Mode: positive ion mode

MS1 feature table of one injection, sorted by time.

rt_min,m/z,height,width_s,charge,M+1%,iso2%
0.39,409.018,6.1e3,2,-,-,-
0.39,705.189,5.5e3,2,-,-,-
0.40,160.132,5.3e4,1,1,8,-
0.40,282.122,4.0e4,2,-,-,-
0.40,112.050,2.8e4,2,-,-,-
0.40,346.041,1.8e4,2,-,-,-
0.40,403.089,1.7e4,3,1,14,-
0.40,362.016,1.5e4,1,-,-,-
0.40,150.077,1.4e4,2,-,-,-
0.40,327.069,1.2e4,2,1,14,-
0.40,324.060,1.1e4,2,-,-,-
0.40,431.045,9.7e3,2,-,-,-
0.40,238.039,9.6e3,2,-,-,-
0.40,144.101,8.4e3,2,-,-,-
0.40,194.048,7.6e3,2,-,-,-
0.40,188.127,6.9e3,1,-,-,-
0.40,136.060,6.8e3,2,-,-,-
0.40,174.086,6.8e3,2,-,-,-
0.40,277.103,1.6e4,2,-,-,-
0.40,267.059,8.8e3,2,-,-,-
0.40,275.936,7.7e3,5,-,-,-
0.40,192.158,7.1e3,1,-,-,-
0.40,234.908,5.8e3,5,-,-,-
0.41,247.141,4.6e4,2,1,9,-
0.41,262.130,1.2e4,2,-,-,-
0.41,145.049,6.3e3,2,-,-,-
0.41,254.011,6.2e3,3,-,-,-
0.42,279.092,6.5e3,3,-,-,-
0.42,193.930,8.3e3,9,-,-,-
0.43,161.979,9.8e3,8,1,16,-
0.43,147.111,6.3e3,8,-,-,-
0.44,136.931,2.5e4,9,-,-,-
0.44,236.073,1.3e4,4,-,-,-
0.44,292.199,5.4e3,4,1,15,-
0.44,204.999,5.4e3,3,-,-,-
0.46,169.036,5.7e3,4,-,-,-
0.47,218.983,1.4e4,7,-,-,-
0.47,236.070,1.4e4,3,-,-,-
0.47,270.952,1.1e4,6,-,-,-
0.48,172.975,7.1e3,6,-,-,-
0.49,195.968,2.0e4,9,-,-,-
0.49,128.950,1.6e4,8,-,-,-
0.51,203.147,6.2e4,4,-,-,-
0.51,128.018,1.0e4,5,-,-,-
0.51,110.008,1.8e4,7,1,16,21
0.52,316.055,3.9e4,2,-,-,-
0.52,141.000,1.9e4,1,-,-,-
0.52,77.038,1.6e4,2,-,-,-
0.52,273.956,1.5e4,1,-,-,-
0.52,404.933,7.7e3,3,-,-,-
0.53,202.039,1.6e4,2,-,-,-
0.53,160.132,9.9e3,2,1,10,-
0.53,279.092,7.7e3,6,-,-,-
0.54,267.059,4.1e4,2,-,-,-
0.54,196.986,3.9e4,2,-,-,-
0.54,181.009,8.7e3,2,-,-,-
0.54,376.935,5.5e3,2,-,-,-
0.54,263.008,5.5e4,1,-,-,-
0.54,205.100,2.7e4,1,-,-,-
0.54,371.113,2.4e4,2,1,15,-
0.54,210.017,1.8e4,1,-,-,-
0.54,269.072,1.5e4,2,-,-,-
0.54,331.045,1.5e4,2,-,-,-
0.54,248.955,1.4e4,1,-,-,-
0.54,327.067,1.4e4,2,-,-,-
0.54,368.992,1.1e4,2,-,-,-
0.54,150.982,1.0e4,2,-,-,-
0.54,189.123,9.7e3,1,-,-,-
0.54,474.032,9.7e3,2,1,19,-
0.54,431.041,9.2e3,3,-,-,-
0.54,96.007,8.7e3,2,-,-,-
0.54,146.026,7.4e3,2,-,-,-
0.54,209.054,7.3e3,1,-,-,-
0.54,278.980,6.6e3,1,-,-,-
0.54,186.112,6.2e3,2,-,-,-
0.54,207.980,6.0e3,2,-,-,-
0.54,329.029,5.7e3,2,-,-,-
0.55,112.050,4.8e4,2,-,-,-
0.55,262.130,3.2e4,2,-,-,-
0.55,324.058,2.4e4,2,-,-,-
0.55,319.008,1.3e4,2,-,-,-
0.55,346.040,1.3e4,2,-,-,-
0.55,362.010,8.1e3,2,-,-,-
0.55,390.988,7.1e3,2,-,-,-
0.55,192.158,6.0e3,2,-,-,-
0.55,262.126,3.2e4,2,-,-,-
0.55,203.043,1.6e4,2,-,-,-
0.56,201.007,3.7e4,2,-,-,-
0.56,237.027,3.6e4,3,-,-,-
0.56,110.012,3.3e4,2,-,-,-
0.56,152.002,3.0e4,3,-,-,-
0.56,113.963,2.9e4,33,1,7,4
0.56,226.961,2.8e4,3,1,3,-
0.56,110.975,2.6e4,3,-,-,-
0.56,170.012,2.4e4,3,1,6,-
0.56,188.022,2.1e4,3,-,-,-
0.56,128.986,2.1e4,2,-,-,-
0.56,136.024,2.0e4,3,-,-,-
0.56,309.049,2.0e4,2,-,-,-
0.56,297.014,1.2e4,3,-,-,-
0.56,173.011,9.3e3,2,-,-,-
0.56,252.988,9.0e3,2,-,-,-
0.56,154.034,7.6e3,2,-,-,-
0.56,316.990,7.0e3,2,-,-,-
0.56,315.022,5.6e3,2,-,-,-
0.56,145.048,6.6e3,2,-,-,-
0.56,393.001,5.7e3,3,-,-,-
0.57,346.997,1.6e4,2,-,-,-
0.57,337.053,9.6e3,2,-,-,-
0.57,285.981,8.1e3,3,-,-,-
0.57,302.971,6.4e3,3,-,-,-
0.58,87.026,6.0e3,2,-,-,-
0.59,265.023,3.9e4,4,-,-,-
0.59,324.043,3.5e4,2,1,12,5
0.59,313.053,7.6e3,4,-,-,-
0.60,120.019,1.0e4,3,-,-,-
0.60,401.061,8.4e3,3,-,-,-
0.60,216.020,6.4e3,3,-,-,-
0.60,247.141,6.7e4,3,1,25,-
0.60,110.034,4.8e4,3,-,-,-
0.60,357.037,4.2e4,2,1,21,-
0.60,311.030,3.7e4,2,1,10,-
0.60,409.002,3.5e4,2,1,11,-
0.60,374.026,3.2e4,2,1,15,3
0.60,193.003,3.2e4,3,-,-,-
0.60,272.967,3.0e4,3,-,-,-
0.60,205.020,2.8e4,3,1,22,14
0.60,295.061,1.7e4,3,-,-,-
0.60,156.020,1.6e4,2,2,15,-
0.60,224.039,9.5e3,2,-,-,-
0.60,138.671,9.3e3,2,-,-,-
0.60,288.029,8.5e3,2,-,-,-
0.60,341.058,8.1e3,2,1,36,-
0.60,292.000,7.6e3,2,-,-,-
0.60,239.009,6.8e3,2,-,-,-
0.60,94.039,6.2e3,3,-,-,-
0.60,327.001,6.1e3,2,-,-,-
0.61,237.989,2.0e4,3,-,-,-
0.61,117.518,1.1e4,3,-,-,-
0.61,236.970,1.1e4,3,-,-,-
0.61,108.513,8.9e3,3,-,-,-
0.62,332.074,7.6e3,3,-,-,-
0.63,166.071,1.7e4,3,-,-,-
0.63,226.958,6.5e3,2,-,-,-
0.63,134.116,5.6e3,18,-,-,-
0.64,229.152,1.1e4,4,-,-,-
0.65,110.008,2.0e4,2,-,-,-
0.65,140.988,9.7e3,3,-,-,-
0.67,150.077,6.7e4,3,1,6,-
0.67,281.020,5.7e3,2,-,-,-
0.68,236.992,6.0e4,4,-,-,-
0.68,297.038,1.2e4,3,-,-,-
0.68,270.030,8.3e3,3,-,-,-
0.68,236.995,6.4e4,4,-,-,-
0.68,110.034,4.4e4,3,-,-,-
0.68,320.030,3.0e4,3,-,-,-
0.68,343.023,1.9e4,3,-,-,-
0.68,232.013,1.8e4,4,1,8,-
0.68,172.014,1.3e4,3,2,15,-
0.68,288.962,1.2e4,3,-,-,-
0.68,366.035,1.2e4,3,1,19,-
0.68,269.529,1.2e4,3,-,-,-
0.68,349.070,1.1e4,4,-,-,-
0.68,273.038,1.1e4,2,-,-,-
0.68,510.012,1.0e4,2,1,20,-
0.68,227.035,9.6e3,3,-,-,-
0.68,167.996,9.0e3,4,-,-,-
0.68,181.022,8.6e3,3,-,-,-
0.68,84.044,8.6e3,4,-,-,-
0.68,338.041,8.2e3,3,-,-,-
0.68,278.020,7.7e3,2,-,-,-
0.68,487.017,7.3e3,3,-,-,-
0.68,229.973,7.0e3,4,-,-,-
0.68,135.029,6.3e3,4,-,-,-
0.68,455.948,6.1e3,3,1,17,-
0.68,472.062,5.9e3,3,-,-,-
0.69,130.050,6.2e4,4,-,-,-
0.69,154.042,5.5e4,3,-,-,-
0.69,250.025,1.1e4,3,-,-,-
0.69,221.014,9.3e3,3,-,-,-
0.69,449.073,8.6e3,2,1,25,-
0.69,181.019,8.4e3,4,-,-,-
0.69,227.032,8.1e3,3,-,-,-
0.69,418.002,6.9e3,3,-,-,-
0.69,258.031,6.9e3,3,-,-,-
0.69,361.031,6.1e3,3,1,23,-
0.69,198.024,5.5e3,4,-,-,-
0.70,125.516,8.2e3,4,-,-,-
0.70,209.021,8.0e3,4,-,-,-
0.70,257.059,6.2e3,4,-,-,-
0.70,241.153,1.1e4,5,1,18,-
0.73,140.996,8.2e3,5,-,-,-
0.74,281.086,1.4e4,5,-,-,-
0.74,128.951,1.7e4,79,-,-,-
0.77,165.046,5.5e3,5,-,-,-
0.78,141.958,2.9e4,76,-,-,-
0.78,207.050,5.8e3,5,-,-,-
0.79,188.036,8.5e3,5,-,-,-
0.81,113.034,1.2e4,6,-,-,-
0.81,118.122,6.2e3,8,-,-,-
0.81,218.151,6.2e3,18,1,15,-
0.82,181.026,7.3e3,4,-,-,-
0.83,171.534,8.5e3,6,-,-,-
0.83,152.056,5.5e4,9,-,-,-
0.83,364.065,8.8e3,9,-,-,-
0.83,162.528,6.7e3,6,-,-,-
0.84,329.028,3.1e4,6,1,12,-
0.84,203.007,1.4e4,4,-,-,-
0.84,261.057,6.5e3,7,-,-,-
0.85,313.052,6.0e3,6,-,-,-
0.86,464.097,1.0e4,3,1,21,-
0.86,103.053,5.7e3,4,-,-,-
0.86,91.054,6.6e4,4,1,6,-
0.86,95.049,6.2e4,4,1,5,-
0.86,266.033,6.1e4,4,-,-,-
0.86,118.064,1.8e4,4,-,-,-
0.86,317.999,1.6e4,4,1,12,6
0.86,121.064,1.6e4,4,1,9,-
0.87,401.102,2.5e4,3,1,17,4
0.87,283.024,1.6e4,4,-,-,-
0.87,250.054,8.1e3,4,-,-,-
0.87,499.072,5.8e3,3,-,-,-
0.87,204.063,2.4e4,4,-,-,-
0.87,220.026,7.6e3,5,-,-,-
0.87,349.984,6.5e3,5,-,-,-
0.89,137.046,3.2e4,5,-,-,-
0.90,351.123,6.6e3,2,-,-,-
0.92,233.043,5.5e3,3,-,-,-
0.92,86.096,4.6e4,3,1,5,-
0.92,132.102,4.6e4,3,1,8,-
0.92,301.143,8.7e3,3,1,13,-
0.92,347.150,7.3e3,3,-,-,-
0.92,432.239,6.9e3,3,1,22,-
0.93,216.053,3.8e4,3,-,-,-
0.93,319.152,6.9e3,3,1,14,-
0.95,279.092,7.8e3,49,-,-,-
0.96,233.112,7.1e3,1,-,-,-
0.97,255.945,5.7e3,6,-,-,-
0.97,176.036,7.0e3,3,-,-,-
0.99,360.178,6.5e3,2,1,17,-
1.00,432.237,5.7e4,3,1,16,-
1.00,301.143,4.6e4,3,1,11,-
1.00,319.153,3.0e4,3,-,-,-
1.00,470.185,2.7e4,3,1,17,-
1.00,234.065,1.4e4,2,1,11,-
1.00,200.076,1.1e4,4,-,-,-
1.00,454.216,1.1e4,3,-,-,-
1.00,300.006,8.6e3,5,1,13,-
1.00,268.020,7.4e3,3,-,-,-
1.00,331.171,7.1e3,3,1,27,19
1.00,462.199,7.1e3,2,2,55,-
1.00,488.195,6.9e3,3,1,19,-
1.00,623.262,5.4e3,3,1,30,-
1.00,86.097,5.9e4,3,1,6,-
1.00,347.149,3.5e4,3,1,18,-
1.00,399.111,2.1e4,3,1,12,6
1.00,364.138,1.2e4,3,1,14,-
1.00,416.259,6.8e3,3,1,34,29
1.00,360.181,6.2e3,4,1,18,-
1.00,317.114,5.7e3,4,-,-,-
1.00,516.189,5.7e3,3,1,23,-
1.00,286.026,5.6e3,4,-,-,-
1.01,275.090,7.2e3,5,-,-,-
1.01,385.098,6.5e3,4,-,-,-
1.02,316.054,3.7e4,1,-,-,-
1.02,241.979,3.4e4,2,-,-,-
1.02,88.953,3.0e4,1,-,-,-
1.02,141.000,2.0e4,53,-,-,-
1.02,198.940,1.8e4,1,-,-,-
1.02,77.038,1.5e4,1,-,-,-
1.02,194.153,1.3e4,12,-,-,-
1.02,91.053,9.6e3,1,-,-,-
1.02,231.908,8.7e3,2,-,-,-
1.02,259.992,7.6e3,2,-,-,-
1.02,280.095,6.4e3,1,-,-,-
1.09,127.050,1.3e4,3,-,-,-
1.09,211.000,5.4e3,4,-,-,-
1.12,257.975,5.4e3,3,-,-,-
1.15,255.945,7.5e3,9,-,-,-
1.18,276.143,2.5e4,5,-,-,-
1.18,294.153,7.8e3,8,1,16,-
1.24,220.023,5.4e3,13,-,-,-
1.24,255.945,8.5e3,4,-,-,-
1.26,268.103,3.4e4,4,1,12,-
1.26,136.061,1.3e4,5,-,-,-
1.26,290.085,8.2e3,5,-,-,-
1.26,185.114,5.6e3,9,-,-,-
1.28,348.069,8.4e3,6,-,-,-
1.28,158.961,7.2e3,26,-,-,-
1.29,221.090,5.6e3,3,-,-,-
1.29,218.148,1.4e4,5,-,-,-
1.30,159.968,1.0e4,52,-,-,-
1.32,130.966,1.4e4,77,-,-,-
1.33,110.008,2.9e4,71,-,-,-
1.34,154.990,5.7e3,39,-,-,-
1.35,158.027,2.7e4,53,-,-,-
1.36,218.151,1.2e4,32,-,-,-
1.39,255.942,8.5e3,6,-,-,-
1.40,186.050,7.1e3,5,-,-,-
1.41,231.907,5.7e3,7,-,-,-
1.43,255.945,8.6e3,25,-,-,-
1.46,257.975,6.8e3,5,-,-,-
1.47,284.099,8.6e3,5,1,16,-
1.47,308.046,7.8e3,7,-,-,-
1.47,229.152,6.7e3,4,-,-,-
1.47,322.054,5.7e3,7,-,-,-
1.48,306.081,1.6e4,6,-,-,-
1.48,152.056,4.7e4,6,1,6,-
1.49,559.150,2.8e4,4,1,22,4
1.49,353.041,1.5e4,6,1,17,-
1.49,159.027,1.2e4,8,-,-,-
1.49,220.999,1.0e4,6,-,-,-
1.50,309.042,5.6e3,7,-,-,-
1.52,279.095,5.1e4,1,1,14,-
1.52,316.054,3.2e4,1,1,8,6
1.52,241.980,2.8e4,2,-,-,-
1.52,88.952,2.2e4,1,-,-,-
1.52,77.038,1.4e4,3,-,-,-
1.52,198.939,1.3e4,2,-,-,-
1.52,100.111,1.1e4,1,-,-,-
1.52,318.878,1.1e4,2,-,-,-
1.52,88.022,9.9e3,2,-,-,-
1.52,220.873,8.5e3,3,-,-,-
1.52,151.034,8.1e3,51,-,-,-
1.52,350.835,7.6e3,1,-,-,-
1.54,257.975,6.3e3,8,-,-,-
1.56,236.070,3.0e4,35,-,-,-
1.56,185.114,5.7e3,8,-,-,-
1.57,255.942,7.9e3,4,-,-,-
1.66,185.023,5.7e3,3,-,-,-
1.67,173.078,5.7e4,5,-,-,-
1.67,290.945,8.5e3,41,-,-,-
1.70,298.041,7.4e3,16,-,-,-
1.70,306.060,5.7e3,5,-,-,-
1.71,152.056,1.8e4,6,-,-,-
1.71,290.085,9.0e3,5,-,-,-
1.72,236.070,2.9e4,12,-,-,-
1.72,158.961,7.2e3,11,-,-,-
1.72,203.034,9.9e3,50,-,-,-
1.73,128.019,2.1e4,53,-,-,-
1.73,160.987,1.5e4,52,-,-,-
1.74,273.955,1.3e4,46,-,-,-
1.74,118.122,9.8e3,45,-,-,-
1.74,257.979,7.7e3,10,-,-,-
1.74,220.023,7.2e3,37,-,-,-
1.75,255.942,8.3e3,2,-,-,-
1.76,187.056,6.0e3,50,-,-,-
1.76,79.018,7.6e3,51,-,-,-
1.77,275.073,4.2e4,3,1,11,-
1.77,159.027,1.3e4,4,-,-,-
1.77,134.117,1.3e4,8,1,8,-
1.78,137.044,5.8e4,3,1,6,-
1.78,275.077,4.5e4,3,1,11,-
1.78,291.050,2.7e4,4,-,-,-
1.78,293.073,6.6e3,4,1,18,-
1.78,123.053,7.7e3,2,-,-,-
1.82,410.165,8.4e3,2,1,22,-
1.83,139.018,8.0e3,51,-,-,-
1.84,209.093,4.2e4,3,1,11,-
1.84,146.060,4.1e4,3,-,-,-
1.84,136.075,1.7e4,3,-,-,-
1.84,174.054,1.4e4,3,1,10,-
1.84,118.065,1.3e4,2,-,-,-
1.84,94.065,9.1e3,3,-,-,-
1.84,120.043,6.7e3,3,-,-,-
1.86,185.023,7.1e3,12,-,-,-
1.86,167.012,9.4e3,51,-,-,-
1.87,346.033,1.5e4,2,2,26,-
1.87,158.961,6.6e3,5,-,-,-
1.87,346.037,1.5e4,2,2,24,-
1.87,355.039,1.5e4,2,-,-,-
1.87,542.067,1.2e4,2,-,-,-
1.87,136.062,1.1e4,2,-,-,-
1.87,327.060,1.1e4,2,2,29,-
1.87,630.082,9.8e3,2,1,22,-
1.88,112.050,1.3e4,3,-,-,-
1.88,653.113,5.9e3,2,-,-,-
1.88,236.992,5.9e3,2,-,-,-
1.88,153.041,4.3e4,2,1,6,-
1.88,354.030,1.2e4,2,2,27,-
1.89,307.064,1.9e4,2,-,-,-
1.89,263.071,1.1e4,4,-,-,-
1.89,479.580,9.0e3,2,-,-,-
1.89,669.104,8.8e3,2,1,34,-
1.89,498.556,5.7e3,2,1,13,-
1.90,131.049,2.1e4,2,1,11,-
1.90,302.001,1.5e4,3,-,-,-
1.90,188.068,1.4e4,2,1,10,-
1.90,234.059,1.2e4,3,1,21,-
1.90,286.574,7.3e3,2,-,-,-
1.90,467.081,6.6e3,2,-,-,-
1.90,556.166,5.5e3,2,2,41,-
1.91,149.060,4.9e4,3,1,9,-
1.91,102.046,4.1e4,2,-,-,-
1.91,91.054,3.6e4,2,1,8,-
1.91,119.071,3.2e4,2,-,-,-
1.91,572.138,3.0e4,2,1,27,-
1.91,120.879,2.3e4,2,-,-,-
1.91,93.069,2.1e4,3,1,10,-
1.91,267.029,1.9e4,3,-,-,-
